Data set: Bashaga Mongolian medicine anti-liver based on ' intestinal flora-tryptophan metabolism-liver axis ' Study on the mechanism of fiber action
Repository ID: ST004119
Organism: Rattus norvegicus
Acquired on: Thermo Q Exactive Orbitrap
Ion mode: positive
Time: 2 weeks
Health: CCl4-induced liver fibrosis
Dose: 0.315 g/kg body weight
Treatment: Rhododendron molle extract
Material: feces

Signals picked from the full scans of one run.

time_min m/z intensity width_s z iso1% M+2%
10.01 403.2831 2.1e5 19 - - -
10.01 443.1826 1.8e5 22 - - -
10.01 543.2912 1.8e5 45 - - -
10.04 399.3256 1.4e6 11 - - -
10.04 438.3656 9.0e5 22 - - -
10.04 419.3517 8.9e5 26 - - -
10.04 517.3706 7.6e5 9 - - -
10.04 389.3046 7.4e5 15 - - -
10.04 614.4461 7.4e5 13 - - -
10.04 387.2890 7.1e5 9 - - -
10.04 441.2615 5.4e5 19 - - -
10.04 459.3458 5.4e5 32 - - -
10.04 495.3888 3.4e5 11 - - -
10.04 386.3491 2.3e5 26 - - -
10.08 379.2841 2.3e6 9 - - -
10.08 407.3308 2.1e6 9 1 30 -
10.08 303.2315 1.9e6 9 - - -
10.08 473.3448 1.3e6 11 - - -
10.08 495.3077 1.0e6 9 - - -
10.08 578.4197 9.6e5 9 - - -
10.08 401.3414 8.5e5 13 1 32 -
10.08 413.3412 7.8e5 39 1 27 -
10.08 371.2943 7.6e5 13 - - -
10.08 550.3864 7.4e5 13 1 38 -
10.08 201.2346 4.3e5 86 - - -
10.08 200.2498 4.3e5 50 - - -
10.08 201.2331 3.5e5 41 - - -
10.08 431.3522 3.3e5 24 - - -
10.08 365.3046 3.2e5 17 - - -
10.08 130.1658 2.0e5 19 - - -
10.08 487.3394 1.8e5 17 - - -
10.11 439.3203 2.1e6 11 1 33 -
10.11 570.4198 1.2e6 11 - - -
10.11 429.3182 1.1e6 9 - - -
10.11 200.2273 9.8e5 32 - - -
10.11 437.3028 6.2e5 11 - - -
10.11 413.3045 6.0e5 9 - - -
10.11 374.2721 4.6e5 9 - - -
10.11 174.9567 2.4e5 43 - - -
10.15 319.2840 2.3e6 9 - - -
